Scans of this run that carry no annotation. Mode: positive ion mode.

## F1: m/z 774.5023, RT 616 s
mz,intensity
774.5001,100
772.8534,1
772.5050,1
772.0186,2
771.5216,2
771.4635,2
729.9830,1
728.3261,1
709.5494,1
709.4771,1
577.5281,1
557.7808,1
195.0024,2
184.0728,4

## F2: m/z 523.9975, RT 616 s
mz,intensity
523.9978,100
522.3242,6
521.9924,12
519.5518,4
479.6568,5
464.2126,4
458.8234,3
283.9046,4
210.1285,4

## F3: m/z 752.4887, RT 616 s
mz,intensity
752.4878,100
720.6838,6
707.5326,9
704.4756,6
690.7256,5
685.2141,8
578.5108,10
577.5267,7
573.4790,11
308.1866,9
243.1488,9
184.0695,7
146.9814,9
108.8766,8

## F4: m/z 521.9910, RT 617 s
mz,intensity
521.9951,100
507.3089,36
499.0518,34
498.4878,30
491.2239,32
457.1804,25
359.2481,27
319.8791,33
298.2725,31

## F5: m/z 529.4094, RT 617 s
mz,intensity
529.4066,100
516.0086,8
515.3286,6
514.9954,9
514.9656,7
512.6711,6
510.6662,6
510.0045,6
509.3220,5
508.9317,6
399.7665,6
331.2254,5
242.1422,7
233.0644,6

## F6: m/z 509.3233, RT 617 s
mz,intensity
509.3222,100
507.6516,10
507.3198,21
503.3437,8
465.2551,12
446.8503,5
434.3063,7
428.8412,5
339.8870,8
334.0535,7
312.1056,7
254.1392,7
155.0999,7

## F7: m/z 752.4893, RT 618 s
mz,intensity
752.4878,100
749.9804,2
749.5248,1
749.4780,2
722.4852,1
709.3726,2
704.4827,1
697.4720,1
649.7050,1
573.4872,1
559.4763,1
183.7899,1
146.9818,2
95.0910,1

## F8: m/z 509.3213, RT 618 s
mz,intensity
509.3235,100
507.6541,18
507.4262,7
507.3116,24
507.0748,6
486.8018,4
466.8177,4
451.8860,6
352.2347,4
320.9142,5
252.9068,6
134.0928,5

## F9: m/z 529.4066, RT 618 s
mz,intensity
529.4089,100
515.3097,10
514.9758,11
513.6880,6
509.9853,10
509.8730,6
509.6581,4
509.3181,12
414.8346,6
324.1929,6
295.1895,4
277.0924,4
272.8982,5
109.1027,6

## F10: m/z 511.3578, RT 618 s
mz,intensity
511.3624,20
509.6555,74
509.3224,100
508.5785,3
508.2981,3
507.9824,7
507.3436,4

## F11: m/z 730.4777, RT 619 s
mz,intensity
730.4763,100
728.4855,3
728.4510,1
716.6329,2
592.5543,2
377.2679,2
339.2940,3
253.0938,2
185.0727,2
184.0730,25
121.0972,1
113.0599,2
102.0671,2
70.8783,2

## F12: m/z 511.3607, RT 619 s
mz,intensity
511.3551,12
509.6584,94
509.3217,100
509.2483,4
509.1072,4
508.8531,3
500.3095,4
499.9695,6
497.9148,3
462.9919,3
441.8354,3
441.7853,4
428.8555,4
424.2403,3

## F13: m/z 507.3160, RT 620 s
mz,intensity
507.3171,100
500.5941,67
494.5922,61
467.2164,70
460.8348,53
392.8648,39
352.2611,81
292.2275,66
254.2911,59
197.1292,65

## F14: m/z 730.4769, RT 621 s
mz,intensity
730.4772,100
728.5053,1
728.4576,1
728.0083,1
727.4723,1
339.2860,1
185.0760,1
184.0738,5

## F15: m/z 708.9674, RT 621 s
mz,intensity
708.9667,100
706.3463,5
705.9838,7
705.4948,15
705.4527,6
697.9767,6
690.7297,5
639.8936,7
387.2803,8
341.2370,6
331.1522,7
221.1421,7

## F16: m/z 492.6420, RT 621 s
mz,intensity
478.8110,45
475.5109,79
473.2283,67
446.8619,71
444.8703,45
439.8360,82
428.8408,100
411.8075,73
383.8262,56

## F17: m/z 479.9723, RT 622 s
mz,intensity
479.9728,100
478.3004,22
477.9649,22
466.2591,8
461.5045,10
449.8898,10
376.8412,9
323.2459,8
281.1270,11
276.1476,11
188.1048,10

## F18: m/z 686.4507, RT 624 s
mz,intensity
686.4506,100
684.9328,1
683.9568,2
683.4672,1
644.4702,1
643.4352,2
617.4896,1
564.4949,1
547.4996,2
353.7292,1
265.1712,1
177.1118,1
135.0023,1
133.0852,4

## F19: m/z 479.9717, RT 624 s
mz,intensity
479.9692,100
478.3044,43
477.9663,22
461.4712,5
443.2868,7
441.2835,7
432.8315,6
325.2144,8

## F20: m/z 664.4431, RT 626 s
mz,intensity
664.4362,100
661.9718,3
661.4272,2
593.4778,2
534.7766,2
524.4980,3
523.4852,4
522.4884,6
301.1296,3
265.1607,2
243.1448,3
199.1221,3
133.0861,5
102.0680,2

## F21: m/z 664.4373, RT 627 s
mz,intensity
664.4405,100
662.4540,1
661.9283,1
661.4335,1
525.5292,1
524.5090,1
523.4945,1
522.4921,2

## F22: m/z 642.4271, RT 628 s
mz,intensity
642.4239,100
637.1920,1
598.3372,1
558.7615,2
518.2656,2
471.1092,2
449.2828,2
444.7899,1
440.8042,2
244.1558,2
177.1245,2
133.0856,4
124.0779,4
102.0672,2

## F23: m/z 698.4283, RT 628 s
mz,intensity
698.4272,10
696.4302,10
695.4219,15
673.4259,22
672.9191,33
672.4196,29
666.4374,10
665.9393,25
665.4434,39
664.9359,87
664.4388,100
650.4006,11
523.5168,9
277.1005,10

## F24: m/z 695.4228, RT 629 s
mz,intensity
695.4164,11
672.9171,20
672.4193,32
665.9413,12
665.4413,39
664.9393,75
664.4374,100
664.3604,10
663.2178,10
650.4136,11
630.7534,9
311.3053,8
211.0571,8
125.8646,9

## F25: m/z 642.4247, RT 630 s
mz,intensity
642.4240,100
639.9255,1
639.4133,1

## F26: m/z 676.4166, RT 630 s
mz,intensity
674.4064,23
673.9232,14
673.4103,10
651.4058,9
650.9025,17
650.4008,21
644.4178,14
643.9283,14
643.4224,53
642.9228,100
642.4216,91
251.0814,11
233.0614,10
163.0270,10

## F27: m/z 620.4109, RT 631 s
mz,intensity
620.4094,100
618.7197,1
618.4364,1
617.8990,1
617.4604,3
617.4292,1
617.3927,1
609.9141,1
480.2817,1
265.1646,1
243.1514,1
221.1411,2
155.0971,1
124.0791,1

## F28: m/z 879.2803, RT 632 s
mz,intensity
475.0985,8
474.1043,13
473.1023,64
472.1078,22
471.1052,100
286.0355,4
172.1150,19
116.0513,4

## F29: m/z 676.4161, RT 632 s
mz,intensity
676.4205,9
673.4131,13
651.5146,9
651.4056,12
650.9128,17
650.4020,36
643.4218,26
642.9300,43
642.5660,8
642.4255,100
535.4863,8
410.2301,8
306.2828,7
277.0897,8

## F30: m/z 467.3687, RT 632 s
mz,intensity
467.3682,84
321.2114,20
286.0374,42
172.1121,100
116.0528,26

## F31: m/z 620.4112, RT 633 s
mz,intensity
620.4111,100
617.9200,1
617.4667,1
617.4038,1

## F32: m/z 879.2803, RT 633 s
mz,intensity
475.1009,8
474.1037,11
473.1028,67
472.1067,30
471.1054,100
288.0348,3
286.0338,4
172.1152,19
116.0513,4

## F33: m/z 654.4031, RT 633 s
mz,intensity
651.3986,6
629.3967,10
628.8889,14
628.3965,52
621.9120,13
621.4094,39
620.9110,81
620.4086,100
606.3658,8
518.3386,7
474.8098,7
313.2602,6
233.0670,7
216.0785,6

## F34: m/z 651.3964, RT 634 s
mz,intensity
651.3973,23
649.4564,9
630.3843,10
629.3982,15
628.8905,42
628.3850,46
621.4059,31
620.9125,76
620.4069,100
606.3864,10
518.3115,10
277.0964,9
234.0805,9
233.0706,19

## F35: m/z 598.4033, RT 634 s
mz,intensity
598.3973,100
595.8976,2
595.4202,1
587.9302,2
580.9640,2
385.3629,3
287.1637,2
265.1642,2
221.1452,1
199.1237,2
178.1402,2
177.1091,2
133.0798,3
124.0791,3

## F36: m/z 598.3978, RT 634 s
mz,intensity
598.3992,100
596.4145,1
595.3966,1

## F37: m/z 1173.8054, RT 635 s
mz,intensity
1173.8065,100

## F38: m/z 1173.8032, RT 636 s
mz,intensity
1173.8087,100
964.5025,4
935.6202,4
473.0307,4
289.1535,4

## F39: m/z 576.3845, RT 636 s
mz,intensity
576.3851,100
573.4432,3
565.8997,3
530.8697,3
450.8197,3
450.7637,2
450.2762,4
199.1279,2
177.1092,5
133.0843,4

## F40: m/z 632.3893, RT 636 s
mz,intensity
629.8714,7
629.3873,8
607.8956,7
607.3884,7
606.8833,15
606.3792,24
599.9033,9
599.4020,15
598.9008,100
598.4005,89
577.7789,7
494.4218,7
493.4298,14
277.1007,9

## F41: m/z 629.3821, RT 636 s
mz,intensity
629.3761,13
607.3868,9
606.8725,17
606.3806,17
599.8954,8
599.4022,23
598.9024,55
598.3969,100
584.8679,6
584.3544,11
436.8603,6
360.7597,7
251.0795,7
189.0448,10

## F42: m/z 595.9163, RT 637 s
mz,intensity
595.9158,100
594.4106,17
593.4865,15
592.4887,31
587.9236,12
583.0367,15
507.8066,18
443.1006,15
339.2965,13
199.1343,16
133.0828,20

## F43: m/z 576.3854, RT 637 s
mz,intensity
576.3865,100
573.8816,1
573.3732,1

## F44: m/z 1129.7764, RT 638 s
mz,intensity
1129.7786,100
1128.2664,7
1127.6177,4

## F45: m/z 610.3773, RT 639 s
mz,intensity
607.3780,10
585.3565,24
584.8652,9
584.3648,14
578.3812,7
577.8815,7
577.3901,29
576.8859,61
576.3815,100
575.5138,11
555.3669,10
554.3566,7
534.0530,7
233.0690,12

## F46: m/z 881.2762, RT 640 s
mz,intensity
476.1064,4
475.1026,17
474.1069,26
473.1031,52
472.1054,26
471.1042,100
395.1709,4
286.0370,5
172.1176,17
128.1411,3

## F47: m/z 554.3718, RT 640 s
mz,intensity
554.3737,100
552.3693,1
551.8611,1
551.6340,1
551.3621,1

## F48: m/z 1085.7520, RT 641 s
mz,intensity
1086.0985,2
1085.7557,100
1085.6313,3
1084.8519,2

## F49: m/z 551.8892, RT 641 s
mz,intensity
551.8964,100
543.8856,46
543.3769,41
521.2072,31
417.2823,36
417.2384,30
384.7451,32
341.2565,35
188.1090,35

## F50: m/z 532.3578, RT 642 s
mz,intensity
532.3586,100
530.3868,1
526.6756,1
521.3723,1
465.2134,2
441.8075,1
418.7583,2
406.2408,1
389.2245,2
381.7591,2
359.9174,1
281.7447,2
199.1314,3
177.1127,2

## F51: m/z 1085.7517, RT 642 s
mz,intensity
1085.7524,100
333.8652,4

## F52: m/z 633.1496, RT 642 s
mz,intensity
633.1505,100
631.3903,12
522.7951,4
516.7056,7
502.4085,4
494.4326,5
493.4364,16
488.2850,7
329.2464,8
203.0511,8
117.0706,8

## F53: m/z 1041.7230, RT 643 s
mz,intensity
1041.7303,100
870.4134,3
329.2339,4

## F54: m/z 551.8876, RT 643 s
mz,intensity
551.8938,100
550.3203,25
548.4305,24
543.3773,84
541.8996,39
489.1637,23
451.6598,33
417.7578,33
417.2329,34
388.7538,33
323.2278,22
177.1162,23
134.0919,33

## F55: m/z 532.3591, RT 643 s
mz,intensity
532.3597,100
530.3577,1
529.8550,1
529.3370,1
521.8616,1
107.0519,1

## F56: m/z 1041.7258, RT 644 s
mz,intensity
1041.7262,100
1040.0410,1
1039.7377,1
1038.7402,1
1037.7734,2
992.1967,1
712.3167,1
497.3514,1
496.3736,1
170.1964,1

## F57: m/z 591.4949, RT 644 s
mz,intensity
591.4952,100
589.5616,4
527.1924,2
451.4153,3
313.2726,8
307.2658,10
240.9137,3
184.0714,7

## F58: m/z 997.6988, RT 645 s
mz,intensity
997.6960,100
995.7410,1
500.8685,2
431.1678,2
425.2986,1
329.2397,2

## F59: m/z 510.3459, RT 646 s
mz,intensity
510.3448,100
508.5788,1
508.3388,1
507.8418,1
507.3242,1

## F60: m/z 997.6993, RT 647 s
mz,intensity
997.6982,100
993.7407,1
469.2656,2
331.2236,2

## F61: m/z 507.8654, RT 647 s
mz,intensity
500.3478,51
499.8403,47
499.3553,67
420.8221,100
373.2142,56
283.2843,64
205.0842,64

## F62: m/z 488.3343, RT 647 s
mz,intensity
488.3306,100
486.3093,2
485.3167,3
362.2095,3
340.3702,3
323.2196,5
295.1887,3
221.1327,2
168.1074,3
133.0815,2

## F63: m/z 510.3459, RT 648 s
mz,intensity
510.3456,100
508.5824,1
508.3592,1
507.8316,2
504.8181,1
503.2322,1
502.4295,1
488.3940,1
472.0998,1
471.0987,1
419.2256,1
373.2129,1
325.8716,1
172.1115,1

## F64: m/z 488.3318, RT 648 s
mz,intensity
488.3337,100
486.3260,1
485.8237,1
485.3455,2
376.8900,1
351.2047,2
288.9291,1
240.9194,1

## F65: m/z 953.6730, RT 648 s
mz,intensity
953.6740,100
950.7330,3
864.0576,2

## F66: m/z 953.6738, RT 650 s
mz,intensity
953.6739,100
764.6447,1
726.1993,1
592.5186,1
426.6807,1

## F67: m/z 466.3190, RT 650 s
mz,intensity
466.3203,100
464.2545,6
444.2507,6
425.2668,5
243.1486,6
221.1382,4
172.1192,6
155.0987,5

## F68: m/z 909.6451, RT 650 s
mz,intensity
909.6475,100
907.3048,5

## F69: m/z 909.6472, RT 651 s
mz,intensity
909.6479,100
907.5337,1
906.6364,1
905.5531,1
858.6160,1
757.1823,2
555.5939,1
462.8251,1
350.2373,1

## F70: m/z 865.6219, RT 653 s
mz,intensity
865.6250,100
863.5425,3

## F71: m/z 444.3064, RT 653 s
mz,intensity
444.3034,100
442.3628,7
442.2705,8
441.2949,11
377.8423,6
308.1830,7

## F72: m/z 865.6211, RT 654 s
mz,intensity
865.6193,100
863.5817,1
862.5178,1
745.4558,1
653.7546,1
471.1008,1

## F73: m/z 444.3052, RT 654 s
mz,intensity
444.3052,100
442.2520,4
441.8020,4
441.3469,3
441.2861,4
380.2593,4
341.2414,3
300.8834,4
207.1856,5

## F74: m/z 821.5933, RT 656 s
mz,intensity
821.5928,100
819.5486,2
819.5015,3

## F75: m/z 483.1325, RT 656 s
mz,intensity
483.1343,100
392.8583,4

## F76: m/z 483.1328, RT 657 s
mz,intensity
483.1331,100
481.3215,2
481.2466,1
478.9902,2
413.2702,1
322.8636,1
302.8923,2
259.0510,2
251.0838,2
222.9129,2
186.1079,2
172.1198,1
139.9596,2

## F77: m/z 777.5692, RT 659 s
mz,intensity
777.5673,100
763.6583,1
577.4896,1
390.8686,2
362.8675,1
342.9626,2
157.0028,3
146.9809,2

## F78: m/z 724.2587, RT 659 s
mz,intensity
724.2592,22
687.2421,6
686.2350,16
685.2307,56
684.2346,31
683.2316,100
669.2019,4
667.2002,9
627.1687,5
493.1451,4
417.1134,4
333.0334,4
184.0762,5

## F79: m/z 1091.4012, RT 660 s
mz,intensity
1089.6737,4
1088.6875,11
1087.6887,7
643.2914,6
475.1769,4
475.1004,14
474.1053,18
473.1040,84
472.1058,28
471.1061,100
467.2405,5
286.0333,6
172.1152,10
116.0497,4

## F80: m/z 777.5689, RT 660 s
mz,intensity
777.5694,100
775.7592,1
774.5863,1
645.3140,1
644.2922,2
643.4301,1
643.2910,5
580.9318,1

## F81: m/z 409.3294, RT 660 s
mz,intensity
409.3303,100
406.8241,6
406.3132,4
388.2779,2
378.6642,2
369.2694,3
368.6617,4
360.1472,3
359.6555,4
352.2571,2
343.0908,2
215.1433,2
147.1126,3
116.0512,3

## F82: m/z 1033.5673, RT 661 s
mz,intensity
1033.5718,17
1029.6447,3
646.3089,3
645.2963,10
644.2965,49
643.2928,100
415.2701,7
414.2726,22
413.2675,98
409.3330,4
301.1432,5
189.0151,3

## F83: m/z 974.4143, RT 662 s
mz,intensity
685.2306,5
684.2361,4
683.2322,14
645.3011,6
644.2947,26
643.2930,100

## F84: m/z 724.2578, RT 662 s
mz,intensity
724.2603,27
721.4727,7
686.2321,15
685.2325,59
684.2320,38
683.2288,100
669.1995,10
667.1984,20
627.1738,8
369.3343,9
359.0492,9
338.3362,7
185.0760,6
184.0727,13

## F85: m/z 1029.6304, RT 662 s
mz,intensity
645.2943,6
644.2950,31
643.2930,100
414.2675,13
413.2664,60
409.3326,3
400.2637,3
301.1377,5

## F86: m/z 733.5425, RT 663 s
mz,intensity
733.5447,100
666.7740,1
589.5554,1
413.2541,1
394.3113,1
393.2970,1
347.8969,1
339.2825,2
185.0748,1
184.0698,3

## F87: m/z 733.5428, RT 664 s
mz,intensity
733.5423,100
731.5895,1
730.5657,2
696.0951,1
253.0054,1
185.0756,1
184.0732,5
133.1007,1
131.0962,1

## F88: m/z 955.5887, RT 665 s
mz,intensity
955.5887,100
953.7065,8
953.6553,7
953.5562,6
900.5543,5
861.1371,8
703.4056,6
677.7488,8
677.4071,10
661.4014,8
658.7080,8
495.7963,9
413.2612,6
360.3234,7

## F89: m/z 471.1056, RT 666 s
mz,intensity
471.1064,100
461.2695,7
442.7013,7
268.0174,5
173.1145,5
172.1143,34
116.0518,10
80.9380,7

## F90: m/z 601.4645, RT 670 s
mz,intensity
601.4664,100
599.5027,2
599.4063,1
598.3891,1
580.7908,1
517.3624,1
422.8148,1
420.8242,1
322.8666,2

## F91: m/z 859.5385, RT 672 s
mz,intensity
859.5398,100
793.5078,5
697.4792,7
661.3632,4
659.3654,10
631.3385,4
604.2980,4
603.2999,11
603.1068,4
469.9034,5
313.2664,7
283.8546,5
221.2310,4
198.9711,6

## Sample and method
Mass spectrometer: maXis
Clinical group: chronic periodontitis
Method: C18 reversed-phase UPLC, maXis Q-TOF, positive ESI
Time: day 14 (visit 2)
Dataset: Periodontitis
Tags: periodontitis
